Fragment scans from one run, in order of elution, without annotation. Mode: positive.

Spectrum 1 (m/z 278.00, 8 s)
275.83|0.04,276.03|0.01,277.93|1.00

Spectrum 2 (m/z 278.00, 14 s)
277.11|0.04,277.34|0.08,277.93|1.00
278.38|0.23

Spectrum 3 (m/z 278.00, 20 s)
275.88|0.10,276.12|0.08,277.92|1.00
278.37|0.16

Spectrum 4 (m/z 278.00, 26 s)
275.88|0.13,276.12|0.10,277.95|1.00
278.08|0.19

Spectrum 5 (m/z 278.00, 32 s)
275.51|0.01,278.02|1.00

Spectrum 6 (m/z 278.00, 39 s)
277.10|0.40,277.96|1.00,278.10|0.05

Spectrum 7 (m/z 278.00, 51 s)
276.18|0.09,277.99|1.00,278.23|0.06

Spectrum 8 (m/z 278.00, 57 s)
276.18|0.09,278.00|1.00,278.25|0.04

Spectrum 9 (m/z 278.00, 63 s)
275.46|0.04,277.99|1.00

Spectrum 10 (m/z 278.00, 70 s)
275.46|0.03,278.00|1.00

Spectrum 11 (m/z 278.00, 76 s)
276.74|0.07,277.11|0.20,277.43|0.04
278.02|1.00,278.38|0.17

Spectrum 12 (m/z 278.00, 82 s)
273.68|0.20,277.99|1.00,278.37|0.32

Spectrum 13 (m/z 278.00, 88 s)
273.68|0.34,277.90|1.00,278.20|0.36

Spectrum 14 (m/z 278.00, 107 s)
276.93|0.09,277.19|0.18,277.99|1.00
278.14|0.17,278.42|0.09

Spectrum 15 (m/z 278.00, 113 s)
275.81|0.13,277.95|1.00,278.27|0.08

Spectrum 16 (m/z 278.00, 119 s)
275.82|0.13,276.01|0.06,277.62|0.13
277.96|1.00

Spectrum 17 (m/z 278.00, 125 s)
275.99|0.08,277.62|0.14,277.96|1.00
278.24|0.07

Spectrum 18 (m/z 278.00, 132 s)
277.05|0.34,277.22|0.11,277.96|1.00
278.22|0.08

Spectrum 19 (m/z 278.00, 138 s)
276.09|0.09,276.32|0.03,278.01|1.00

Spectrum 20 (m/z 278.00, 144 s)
276.09|0.11,276.34|0.01,278.07|1.00
278.23|0.11

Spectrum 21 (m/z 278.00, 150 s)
276.09|0.06,278.10|1.00,278.30|0.10

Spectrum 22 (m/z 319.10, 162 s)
316.98|1.00,317.21|0.36,319.04|0.96

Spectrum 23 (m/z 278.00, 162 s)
275.94|0.49,278.02|1.00,278.28|0.06

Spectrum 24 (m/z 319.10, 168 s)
317.00|1.00,319.09|0.45

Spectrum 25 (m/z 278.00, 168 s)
275.94|0.74,276.24|0.03,278.02|1.00
278.27|0.04

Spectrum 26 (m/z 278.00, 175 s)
275.95|0.98,276.19|0.06,278.05|1.00
278.22|0.06

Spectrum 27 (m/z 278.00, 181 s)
275.97|1.00,276.14|0.20,278.08|0.93

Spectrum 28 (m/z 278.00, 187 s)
276.04|0.97,276.31|0.05,278.01|1.00
278.11|0.15

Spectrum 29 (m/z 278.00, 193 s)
275.72|0.08,276.07|1.00,276.28|0.05
277.99|0.73

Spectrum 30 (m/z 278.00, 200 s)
275.72|0.08,276.09|1.00,277.99|0.73

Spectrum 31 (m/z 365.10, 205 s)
362.85|0.10,363.24|1.00

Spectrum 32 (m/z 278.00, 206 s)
276.08|0.79,277.98|1.00,278.18|0.24

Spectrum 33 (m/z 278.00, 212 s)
275.90|0.49,277.96|1.00,278.21|0.24

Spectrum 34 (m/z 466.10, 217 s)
465.02|1.00

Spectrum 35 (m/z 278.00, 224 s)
276.83|0.11,277.15|0.26,278.04|1.00
278.25|0.07

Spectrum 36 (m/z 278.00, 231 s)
277.02|0.37,277.98|1.00,278.14|0.10
278.32|0.07

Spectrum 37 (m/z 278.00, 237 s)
276.11|0.15,277.94|1.00,278.31|0.05

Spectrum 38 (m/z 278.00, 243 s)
276.10|0.92,277.93|1.00,278.13|0.28

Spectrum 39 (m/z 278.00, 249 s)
276.08|1.00,276.24|0.13,278.00|0.44
278.17|0.11

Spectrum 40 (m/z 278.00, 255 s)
273.69|0.05,275.36|0.01,276.06|1.00
276.27|0.19,277.99|0.38

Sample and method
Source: Heteropterys umbellata
Instrument: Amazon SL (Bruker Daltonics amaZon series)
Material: stem bark
Method: LC-MS/MS MRM positive mode, ion trap
Extract: 80% ethanol
Project: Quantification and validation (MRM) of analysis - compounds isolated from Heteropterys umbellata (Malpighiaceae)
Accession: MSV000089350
